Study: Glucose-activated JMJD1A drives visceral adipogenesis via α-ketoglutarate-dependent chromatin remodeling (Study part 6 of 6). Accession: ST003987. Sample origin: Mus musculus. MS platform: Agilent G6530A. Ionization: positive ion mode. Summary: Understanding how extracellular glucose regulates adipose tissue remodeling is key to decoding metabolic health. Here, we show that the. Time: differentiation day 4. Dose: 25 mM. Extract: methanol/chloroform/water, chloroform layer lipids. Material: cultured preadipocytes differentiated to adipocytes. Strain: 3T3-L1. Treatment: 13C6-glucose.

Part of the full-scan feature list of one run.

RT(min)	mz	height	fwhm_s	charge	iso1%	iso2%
11.41	174.126	4.6e2	50	-	-	-
11.41	424.264	2.5e2	7	-	-	-
11.42	818.608	5.0e2	12	-	-	-
11.42	185.115	4.1e2	5	-	-	-
11.42	280.164	3.4e2	15	-	-	-
11.43	787.621	6.8e2	5	-	-	-
11.43	100.112	4.3e2	42	-	-	-
11.43	798.628	4.0e2	21	-	-	-
11.43	207.159	4.0e2	17	-	-	-
11.44	172.149	4.4e2	4	-	-	-
11.44	109.074	3.3e2	6	-	-	-
11.45	821.626	3.6e2	9	-	-	-
11.45	819.609	3.6e2	11	-	-	-
11.45	393.289	2.7e2	27	-	-	-
11.45	656.526	2.5e2	9	-	-	-
11.46	797.620	1.1e3	18	-	-	-
11.46	509.452	5.4e2	7	1	45	-
11.47	758.579	7.3e2	15	-	-	-
11.47	584.507	4.5e2	8	-	-	-
11.47	724.521	3.8e2	15	1	43	-
11.47	102.127	2.9e2	25	-	-	-
11.47	300.253	2.8e2	10	-	-	-
11.47	158.191	2.6e2	5	-	-	-
11.48	387.273	5.4e2	37	-	-	-
11.48	1405.072	5.1e2	9	1	51	-
11.48	838.623	4.9e2	5	-	-	-
11.48	1428.062	3.5e2	7	1	88	53
11.48	707.556	2.7e2	9	-	-	-
11.48	448.286	2.5e2	40	-	-	-
11.49	237.180	3.9e2	8	-	-	-
11.49	169.122	2.6e2	7	-	-	-
11.49	168.123	2.5e2	24	-	-	-
11.51	112.076	3.9e2	2	-	-	-
11.51	388.265	2.6e2	6	-	-	-
11.51	708.559	2.5e2	15	-	-	-
11.52	820.619	8.0e2	16	1	49	-
11.52	312.325	7.4e2	52	-	-	-
11.52	1404.069	7.1e2	7	-	-	-
11.52	226.198	3.1e2	12	-	-	-
11.52	561.520	2.7e2	15	-	-	-
11.53	572.514	9.0e2	8	-	-	-
11.53	574.521	9.0e2	9	-	-	-
11.53	130.159	8.7e2	101	-	-	-
11.53	787.610	5.8e2	9	-	-	-
11.53	782.573	3.4e2	9	-	-	-
11.54	129.101	7.3e2	23	-	-	-
11.54	576.529	7.0e2	7	-	-	-
11.54	535.475	3.5e2	6	-	-	-
11.54	133.086	3.4e2	4	-	-	-
11.54	581.549	2.8e2	12	-	-	-
11.54	480.549	2.5e2	8	-	-	-
11.55	577.531	7.3e2	9	1	60	84
11.55	299.258	3.5e2	11	-	-	-
11.55	127.081	3.1e2	7	-	-	-
11.55	109.101	2.5e2	19	-	-	-
11.56	761.589	9.7e2	10	-	-	-
11.56	575.525	9.0e2	10	-	-	-
11.56	284.295	5.5e2	76	-	-	-
11.56	174.129	4.8e2	17	-	-	-
11.56	581.543	3.5e2	5	-	-	-
11.56	583.532	3.2e2	5	-	-	-
11.57	314.270	3.2e2	7	-	-	-
11.57	311.310	3.2e2	5	-	-	-
11.57	280.161	2.8e2	7	-	-	-
11.57	585.511	2.5e2	5	-	-	-
11.58	1490.143	4.6e2	7	1	85	55
11.58	114.110	3.2e2	20	-	-	-
11.59	802.593	3.4e2	11	-	-	-
11.59	102.130	2.6e2	13	-	-	-
11.60	261.149	3.7e2	42	-	-	-
11.60	582.505	2.6e2	4	-	-	-
11.62	269.218	3.9e2	5	-	-	-
11.63	771.580	9.5e2	13	-	-	-
11.64	311.314	3.8e2	5	-	-	-
11.65	801.637	3.2e2	13	-	-	-
11.66	810.598	5.2e2	19	-	-	-
11.66	1540.158	3.7e2	10	-	-	-
11.67	172.145	6.0e2	23	-	-	-
11.67	1580.225	4.3e2	9	-	-	-
11.68	799.643	5.6e2	13	-	-	-
11.68	720.555	4.5e2	10	1	40	-
11.68	178.122	3.0e2	9	-	-	-
11.69	296.243	4.4e2	25	-	-	-
11.70	1517.159	6.3e2	10	-	-	-
11.70	1541.164	3.6e2	11	-	-	-
11.70	209.197	2.8e2	3	-	-	-
11.72	172.150	5.4e2	7	-	-	-
11.72	755.571	3.5e2	15	-	-	-
11.73	109.075	2.9e2	16	-	-	-
11.74	1516.160	6.4e2	9	-	-	-
11.74	1518.165	3.9e2	11	1	48	36
11.75	758.589	5.3e2	11	-	-	-
11.75	122.094	3.0e2	11	-	-	-
11.75	111.090	2.9e2	9	-	-	-
11.76	816.629	5.9e2	5	-	-	-
11.76	237.179	3.2e2	17	-	-	-
11.76	1542.161	2.6e2	11	-	-	-
11.76	163.133	2.6e2	23	-	-	-
11.76	763.605	2.6e2	6	-	-	-
11.77	252.187	8.0e2	56	-	-	-
11.77	284.292	3.5e2	5	-	-	-
11.77	759.623	3.1e2	9	-	-	-
11.78	538.479	5.4e2	8	-	-	-
11.78	269.214	4.6e2	8	-	-	-
11.78	226.200	2.9e2	7	-	-	-
11.78	924.013	2.5e2	27	-	-	-
11.79	237.185	2.7e2	5	-	-	-
11.80	537.481	4.3e2	9	-	-	-
11.80	133.086	4.0e2	31	-	-	-
11.80	209.197	2.6e2	11	-	-	-
11.81	731.569	6.1e2	19	-	-	-
11.81	539.485	4.2e2	12	-	-	-
11.81	239.153	2.9e2	5	-	-	-
11.81	574.518	2.6e2	5	1	42	-
11.83	759.612	3.2e2	5	-	-	-
11.83	540.489	2.8e2	9	-	-	-
11.83	541.491	2.7e2	10	-	-	-
11.83	763.596	2.6e2	9	-	-	-
11.84	226.195	2.5e2	10	-	-	-
11.85	225.133	3.8e2	15	-	-	-
11.85	774.598	3.4e2	13	-	-	-
11.85	703.550	3.0e2	12	-	-	-
11.85	428.379	2.8e2	9	-	-	-
11.86	761.607	6.8e2	7	-	-	-
11.86	597.525	4.5e2	10	-	-	-
11.86	740.557	4.5e2	12	1	61	-
11.86	780.589	4.3e2	8	-	-	-
11.87	600.536	4.4e2	8	-	-	-
11.87	261.149	3.6e2	25	-	-	-
11.87	219.175	2.6e2	36	-	-	-
11.88	123.051	2.8e2	6	-	-	-
11.89	269.214	4.6e2	13	-	-	-
11.89	762.611	4.4e2	11	-	-	-
11.89	598.529	3.2e2	12	-	-	-
11.89	601.539	2.8e2	13	-	-	-
11.89	603.543	2.8e2	8	-	-	-
11.90	599.533	6.2e2	10	-	-	-
11.90	794.562	3.7e2	4	-	-	-
11.91	596.522	9.3e2	10	-	-	-
11.91	281.214	3.0e2	9	-	-	-
11.91	111.087	2.6e2	9	-	-	-
11.93	614.516	2.9e2	7	-	-	-
11.94	311.309	4.8e2	3	-	-	-
11.94	188.131	3.4e2	3	-	-	-
11.94	207.159	3.2e2	9	-	-	-
11.94	314.274	2.8e2	7	-	-	-
11.95	610.502	1.0e3	11	-	-	-
11.95	756.629	7.1e2	8	1	56	-
11.95	822.637	6.7e2	19	-	-	-
11.95	611.520	4.7e2	11	1	45	94
11.95	561.510	3.6e2	11	-	-	-
11.95	280.162	3.4e2	15	-	-	-
11.95	237.182	3.2e2	13	-	-	-
11.95	782.580	3.0e2	6	-	-	-
11.96	738.616	3.7e2	6	-	-	-
11.96	563.526	3.0e2	7	-	-	-
11.96	524.474	2.8e2	10	1	48	-
11.96	541.481	2.6e2	7	-	-	-
11.97	436.340	6.5e2	127	-	-	-
11.97	285.242	4.8e2	11	-	-	-
11.97	313.272	4.8e2	11	-	-	-
11.97	150.029	3.4e2	8	-	-	-
11.97	122.097	3.4e2	23	-	-	-
11.97	562.516	2.8e2	9	-	-	-
11.98	605.545	3.9e2	5	-	-	-
11.98	373.258	2.6e2	29	-	-	-
11.98	535.475	2.6e2	3	-	-	-
11.98	565.526	2.5e2	9	-	-	-
11.99	561.520	3.8e2	9	-	-	-
11.99	248.164	3.5e2	50	-	-	-
11.99	609.545	2.8e2	5	-	-	-
11.99	367.372	2.6e2	9	-	-	-
12.00	105.068	3.6e2	21	-	-	-
12.00	107.074	3.2e2	7	-	-	-
12.00	560.513	3.0e2	8	-	-	-
12.01	114.091	2.5e2	3	-	-	-
12.02	280.162	3.4e2	15	-	-	-
12.02	308.292	2.7e2	18	-	-	-
12.04	195.122	1.1e3	98	-	-	-
12.04	1498.115	5.1e2	9	-	-	-
12.04	284.294	4.8e2	19	1	28	-
12.05	207.161	4.4e2	11	-	-	-
12.06	1493.126	6.4e2	8	1	39	-
12.06	129.101	6.3e2	11	-	-	-
12.06	605.547	4.8e2	23	-	-	-
12.06	750.572	4.4e2	10	1	52	-
12.06	185.115	4.2e2	17	-	-	-
12.07	1499.114	5.4e2	9	1	36	23
12.07	311.310	4.0e2	9	-	-	-
12.08	796.613	9.2e2	11	-	-	-
12.08	768.547	4.5e2	14	-	-	-
12.08	826.625	2.8e2	13	1	47	-
12.09	733.552	3.0e2	17	-	-	-
12.10	566.550	7.4e2	9	1	45	-
12.10	1492.119	6.4e2	8	-	-	-
12.10	561.493	4.0e2	5	-	-	-
12.10	758.571	3.0e2	19	-	-	-
12.10	227.200	2.8e2	6	-	-	-
12.10	183.094	2.7e2	6	-	-	-
12.10	838.621	2.7e2	5	-	-	-
